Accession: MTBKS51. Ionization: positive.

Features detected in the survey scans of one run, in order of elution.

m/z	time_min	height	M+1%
569.559	15.97	7.4e1	-
540.423	15.97	6.7e1	-
473.349	15.97	6.6e1	-
744.552	15.97	5.1e1	-
355.282	15.97	4.7e1	-
713.597	15.97	4.0e1	-
481.330	15.97	3.9e1	-
596.584	15.97	1.3e2	-
589.523	15.97	1.2e2	-
495.449	15.97	1.0e2	-
490.417	15.97	9.7e1	-
587.515	15.97	8.7e1	-
477.402	15.97	8.3e1	-
629.551	15.97	8.2e1	-
467.414	15.97	8.2e1	-
463.380	15.97	8.1e1	-
380.319	15.97	8.1e1	-
698.608	15.97	6.7e1	-
541.418	15.97	6.1e1	-
469.341	15.97	6.0e1	-
291.248	15.97	5.4e1	-
245.876	15.97	3.7e1	-
927.200	15.97	3.3e1	-
523.487	15.98	1.2e2	-
498.487	15.98	1.2e2	-
702.516	15.98	1.1e2	62
465.386	15.98	9.8e1	-
447.353	15.98	8.8e1	-
459.343	15.98	8.4e1	-
688.638	15.98	5.8e1	-
431.322	15.98	4.0e1	-
358.255	15.98	3.2e1	-
487.362	15.99	1.0e2	-
452.398	15.99	1.0e2	-
505.430	15.99	1.0e2	-
441.344	15.99	8.2e1	-
517.434	15.99	8.1e1	-
629.536	15.99	7.9e1	-
663.445	15.99	6.1e1	-
542.547	15.99	5.8e1	-
610.159	15.99	4.0e1	-
634.598	16.00	1.3e2	57
600.526	16.00	1.3e2	-
485.370	16.00	1.0e2	-
502.412	16.00	7.2e1	-
617.444	16.00	6.8e1	-
448.369	16.00	6.3e1	-
354.283	16.00	5.8e1	-
312.315	16.00	5.4e1	-
651.627	16.00	4.9e1	-
367.305	16.00	4.8e1	-
351.267	16.00	3.6e1	-
494.795	16.00	3.1e1	-
535.472	16.01	1.3e2	-
492.437	16.01	1.2e2	-
544.452	16.01	1.1e2	-
497.458	16.01	1.0e2	-
490.411	16.01	9.1e1	-
477.393	16.01	8.6e1	-
443.324	16.01	8.2e1	-
541.536	16.01	7.4e1	-
436.371	16.01	7.1e1	-
703.516	16.01	6.1e1	-
583.570	16.01	5.6e1	-
394.339	16.01	5.2e1	-
598.613	16.01	3.4e1	-
593.555	16.02	1.3e2	-
615.496	16.02	1.3e2	-
670.570	16.02	9.0e1	-
527.410	16.02	8.5e1	-
660.469	16.02	7.6e1	53
664.648	16.02	7.5e1	-
284.908	16.02	7.3e1	-
397.329	16.02	6.3e1	-
365.275	16.02	5.6e1	-
353.285	16.02	5.3e1	-
570.572	16.02	5.0e1	-
511.380	16.02	4.5e1	-
145.955	16.02	4.3e1	-
702.660	16.02	3.8e1	-
591.544	16.02	1.2e2	-
640.551	16.02	9.7e1	-
366.307	16.02	9.0e1	-
450.383	16.02	8.4e1	-
541.412	16.02	5.9e1	-
409.347	16.02	5.7e1	-
666.659	16.02	5.5e1	-
514.517	16.02	5.1e1	-
732.554	16.02	4.0e1	-
395.216	16.02	3.9e1	-
413.369	16.02	3.9e1	-
752.519	16.02	3.1e1	-
473.357	16.03	8.5e1	-
437.361	16.03	8.3e1	-
690.651	16.03	7.4e1	-
474.382	16.03	5.8e1	-
716.525	16.03	5.7e1	-
513.506	16.03	5.5e1	-
349.278	16.03	4.7e1	-
444.343	16.03	4.4e1	-
